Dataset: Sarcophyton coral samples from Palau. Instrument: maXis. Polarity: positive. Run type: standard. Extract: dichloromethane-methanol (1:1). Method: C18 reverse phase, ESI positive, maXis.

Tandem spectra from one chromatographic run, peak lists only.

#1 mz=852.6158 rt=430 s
strong (>30%): 667.6051 668.6066
medium (5-30%): 85.0727 99.0885 184.0548 428.3040 665.5804 669.6100
weak (<5%): 71.0546 106.0242 141.1458 425.3102

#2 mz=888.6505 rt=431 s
strong (>30%): 104.0810 520.5064 888.6486
medium (5-30%): 184.0542 280.2499 350.0333 368.0414 397.2305 482.3601 483.3586 492.3740 501.4887 502.4930 503.4957 510.3882 511.3934 518.4944 519.4908 521.5103 522.5153 587.5533 702.6237 803.5422 818.6046 869.5497 870.6362 871.6509 886.6335

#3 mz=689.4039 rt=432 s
strong (>30%): 339.1840 355.1801 357.1646 371.1742 373.1912 687.4175 689.4050
medium (5-30%): 169.9784 227.0903 233.1355 249.1314 271.1186 273.1395 313.1664 314.1882 317.1999 325.1311 327.1484 340.1843 341.2000 353.1672 356.1821 372.1794 374.1927 389.1818 390.1888 566.5518 686.4059

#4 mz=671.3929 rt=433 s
strong (>30%): 339.1852 355.1819 669.3831 671.3949
medium (5-30%): 123.0570 186.0463 188.0266 202.0442 262.2361 286.0995 308.2855 323.1902 338.1755 340.1864 341.2014 353.1620 353.1999 354.1728 356.1817 357.1921 357.2332 358.2035 371.1741 373.1894 530.5340 546.5294 548.5430 668.5140

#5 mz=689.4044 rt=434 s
strong (>30%): 355.1803 371.1781 687.4232 689.4052
medium (5-30%): 186.0476 227.0886 249.1313 271.1183 310.1767 311.1530 313.1687 315.1403 325.1315 337.1631 339.1834 340.1930 341.1948 356.1828 357.1541 357.1916 371.2096 372.1775 373.1916 374.1974 389.1953 655.3943 671.3906 686.4019

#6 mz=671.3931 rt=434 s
strong (>30%): 355.1795 671.3926
medium (5-30%): 147.0574 175.0875 187.0558 188.0243 189.0336 199.0566 264.2559 311.1534 327.1480 337.1667 338.1753 339.1488 339.1830 340.1902 341.2004 353.1999 354.1664 356.1836 357.1631 357.1964 371.1789 373.1879 548.5406 561.5024 669.3743 669.4236

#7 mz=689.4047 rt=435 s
strong (>30%): 249.1315 339.1824 355.1787 357.1615 371.1766 373.1906 687.4238 689.4011
medium (5-30%): 134.0123 227.0876 271.1148 299.1566 313.1661 323.1884 325.1377 340.1895 341.2015 343.1804 344.1823 356.1858 358.1615 370.1610 370.2005 372.1790 374.1940 391.1989 566.5518 686.3782

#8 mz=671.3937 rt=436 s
strong (>30%): 355.1790 671.3915
medium (5-30%): 121.0784 163.0532 187.0528 188.0258 200.9359 231.1239 264.2567 323.1853 326.1419 338.1772 339.1523 339.1843 340.1849 341.2011 353.1635 353.1993 356.1823 356.2186 357.1953 371.1746 373.1926 528.5154 530.5267 546.5305 548.5405 669.3885

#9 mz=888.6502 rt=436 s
strong (>30%): 104.0806 184.0560 502.4974 510.3879 520.5068 521.5092 888.6503
medium (5-30%): 105.0835 350.0339 368.0437 482.3573 483.3589 492.3801 503.4960 511.3976 518.4888 519.4925 522.5154 572.3511 573.3553 587.5454 701.6056 803.5226 804.5403 818.6098 869.5402 870.6375 886.6097

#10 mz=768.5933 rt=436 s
strong (>30%): 184.0551
medium (5-30%): 185.0588 768.5902

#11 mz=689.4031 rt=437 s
strong (>30%): 355.1817 371.1749 373.1899 686.3824 687.4194 689.4020
medium (5-30%): 161.0767 188.0286 189.1110 249.1328 250.1360 271.1165 313.1631 316.1888 325.1315 326.1339 339.1434 339.1835 341.1577 356.1847 357.1574 357.1884 358.1612 369.1603 372.1816 374.1944 389.1851 671.4000

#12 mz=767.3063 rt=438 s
strong (>30%): 767.3062
medium (5-30%): 184.0549 619.2886
weak (<5%): 185.0590 371.1754 519.1992 620.2925
